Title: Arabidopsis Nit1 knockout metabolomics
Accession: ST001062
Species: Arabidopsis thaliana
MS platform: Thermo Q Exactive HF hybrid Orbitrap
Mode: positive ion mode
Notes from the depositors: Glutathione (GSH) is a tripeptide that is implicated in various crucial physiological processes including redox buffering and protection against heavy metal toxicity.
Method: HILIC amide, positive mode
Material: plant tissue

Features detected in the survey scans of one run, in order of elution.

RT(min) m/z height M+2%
2.82 118.1228 2.4e6 -
2.82 362.1452 2.1e6 -
2.82 387.2021 1.7e6 -
2.82 183.0656 1.7e6 -
2.83 371.1277 5.4e6 -
2.83 508.1546 3.1e6 -
2.83 111.0919 2.2e6 -
2.83 118.0653 2.2e6 -
2.83 280.1032 1.0e6 -
2.83 279.0803 9.8e5 -
2.83 114.1279 3.1e6 -
2.83 114.0916 8.1e5 -
2.83 147.0919 6.6e5 -
2.85 158.0272 4.8e6 -
2.86 114.1280 2.6e6 -
2.86 260.0626 1.9e6 -
2.86 214.1022 7.2e5 -
2.86 214.0804 6.8e5 -
2.86 102.1279 2.9e6 -
2.86 97.0762 1.8e6 -
2.86 204.1135 1.3e6 -
2.87 351.1014 5.3e6 4
2.87 298.1866 4.1e6 -
2.87 478.1439 3.4e6 -
2.87 401.1384 3.2e6 -
2.87 418.2077 2.7e6 -
2.87 219.0590 2.4e6 6
2.87 281.1599 1.9e6 -
2.87 389.0575 1.8e6 9
2.87 119.1069 1.6e6 -
2.87 381.1121 1.1e6 -
2.87 372.1312 1.0e6 -
2.87 384.1118 9.2e5 -
2.87 323.0921 8.3e5 -
2.87 162.0374 7.5e5 -
2.87 296.1707 7.0e5 -
2.87 243.0440 6.4e5 -
2.87 149.0296 5.8e5 -
2.87 354.0683 5.7e5 -
2.90 142.0977 1.4e6 -
2.90 322.0774 1.5e6 -
2.90 310.1500 7.1e5 -
2.91 200.0921 9.8e5 -
2.91 176.0379 9.3e5 -
2.91 221.0481 6.0e5 -
2.92 118.0653 2.4e6 -
2.93 376.1972 3.8e6 -
2.93 88.0759 3.3e6 -
2.93 219.1130 2.3e6 -
2.93 190.1078 1.0e6 -
2.93 202.0863 6.5e5 -
2.95 214.0778 7.9e5 -
2.96 225.0930 1.0e6 -
2.97 409.1110 5.4e6 -
2.97 364.0878 3.1e6 -
2.97 366.2127 1.3e6 -
2.97 433.1902 1.1e6 -
2.97 427.0828 1.1e6 -
2.97 453.1553 9.8e5 -
2.97 228.0831 7.1e5 -
2.97 100.0217 6.4e5 -
2.97 811.2059 6.4e5 -
2.97 229.2563 5.8e5 -
2.98 795.2324 1.9e6 8
2.98 790.2766 8.3e5 -
2.98 101.0389 6.0e5 -
2.99 179.0705 9.3e5 -
2.99 226.0080 7.0e5 -
2.99 224.1504 5.9e5 -
2.99 147.0442 4.7e6 -
2.99 432.1870 4.7e6 -
2.99 343.0885 4.3e6 8
2.99 598.2502 2.9e6 -
2.99 119.0493 2.6e6 -
2.99 91.0544 2.5e6 -
2.99 380.1042 2.5e6 -
2.99 124.0871 2.0e6 -
2.99 129.1024 2.0e6 -
2.99 568.2397 1.9e6 -
2.99 180.0869 1.4e6 -
2.99 192.0420 1.4e6 -
2.99 175.0756 1.4e6 -
2.99 347.0614 1.3e6 -
2.99 417.1331 1.3e6 -
2.99 242.1028 1.2e6 -
2.99 341.1388 1.1e6 -
2.99 92.0370 1.1e6 -
2.99 289.0559 1.0e6 -
2.99 101.0368 9.9e5 -
2.99 97.0286 9.6e5 -
2.99 274.0922 9.1e5 -
2.99 224.0681 7.9e5 -
2.99 296.1707 7.5e5 -
2.99 235.0967 7.2e5 -
2.99 209.1540 6.9e5 -
2.99 226.0740 6.8e5 -
2.99 137.0599 6.8e5 -
2.99 205.0864 6.6e5 -
2.99 265.1077 6.6e5 -
2.99 193.0497 6.2e5 -
2.99 149.0236 6.2e5 -
2.99 210.0526 6.1e5 -
3.00 400.1067 2.6e6 -
3.00 160.0759 1.3e6 -
3.00 373.1430 1.2e6 -
3.00 187.0758 5.9e5 -
3.00 221.0090 5.6e5 -
3.02 60.0811 1.5e6 -
3.03 145.0796 5.3e6 -
3.05 343.1326 2.6e6 -
3.05 370.0960 2.1e6 9
3.05 130.0653 1.3e6 -
3.05 195.0655 6.3e5 28
3.06 135.1169 1.3e6 -
3.06 388.2054 8.5e5 -
3.06 350.0937 7.7e5 -
3.07 141.0006 2.1e6 -
3.07 214.0776 8.8e5 -
3.07 217.0890 6.4e5 -
3.07 236.0741 6.3e5 -
3.08 118.1228 2.4e6 -
3.08 161.1326 8.3e5 -
3.08 225.1486 1.8e6 -
3.10 105.4165 2.9e6 -
3.10 104.3987 2.8e6 -
3.10 112.1573 8.9e5 -
3.10 102.8209 3.0e6 -
3.10 103.8160 3.0e6 -
3.10 279.2592 1.8e6 -
3.11 103.8148 3.0e6 -
3.11 104.4002 2.9e6 -
3.11 416.4428 2.0e6 -
3.11 416.4232 1.7e6 -
3.11 103.2208 7.4e5 -
3.12 102.8222 2.4e6 -
3.12 105.4181 1.1e6 -
3.12 92.0369 1.1e6 -
3.14 119.0526 2.2e6 -
3.15 104.1276 2.1e6 -
3.15 74.0966 7.2e5 -
3.15 130.0654 6.4e5 -
3.15 149.0963 1.6e6 -
3.15 388.2054 1.3e6 -
3.15 425.1577 1.2e6 -
3.15 432.2597 1.1e6 -
3.15 102.1027 8.4e5 -
3.16 149.0434 2.5e6 -
3.17 133.0796 1.4e6 -
3.17 86.0964 1.1e6 -
3.17 77.0389 6.1e5 -
3.17 196.0818 5.6e5 -
3.18 175.0604 3.9e6 -
3.18 350.0938 2.7e6 -
3.18 351.1015 1.9e6 -
3.18 120.0844 1.9e6 -
3.18 368.1281 1.8e6 -
3.18 147.0403 1.1e6 -
3.18 359.1310 6.8e5 -
3.18 164.0645 1.0e6 -
3.18 210.0975 8.3e5 -
3.19 249.1636 9.9e5 -
3.21 373.1288 8.7e5 -
3.21 214.1006 6.5e5 -
3.22 268.2639 3.4e6 -
3.22 241.1437 1.6e6 -
3.22 133.0762 1.4e6 -
3.22 106.0500 8.2e5 -
3.22 224.0769 6.8e5 -
3.22 224.8926 6.0e5 -
3.23 222.1275 2.1e6 -
3.23 165.0737 1.4e6 -
3.23 208.1368 1.3e6 -
3.23 148.0472 1.2e6 -
3.23 223.1334 1.1e6 -
3.23 116.0708 1.1e6 -
3.23 242.0874 1.1e6 -
3.23 92.0370 9.7e5 -
3.23 176.0379 8.9e5 -
3.23 209.1540 8.1e5 -
3.23 99.0806 7.5e5 -
3.23 123.9410 6.1e5 -
3.23 219.1244 8.1e5 -
3.24 77.0390 6.2e5 -
3.27 263.1793 3.1e6 -
3.27 133.0319 2.8e6 -
3.27 83.0857 1.9e6 -
3.27 486.3068 1.0e6 -
3.27 222.0433 9.6e5 -
3.27 366.2128 8.2e5 -
3.27 369.1186 5.3e6 -
3.27 151.0425 3.4e6 4
3.27 486.2341 2.5e6 -
3.27 196.0972 1.4e6 -
3.27 418.2078 1.3e6 -
3.27 289.0560 1.1e6 -
3.27 92.0370 1.0e6 -
3.27 319.2231 9.1e5 -
3.27 106.0501 7.7e5 -
3.27 165.1276 6.6e5 -
3.27 193.0864 5.7e5 -
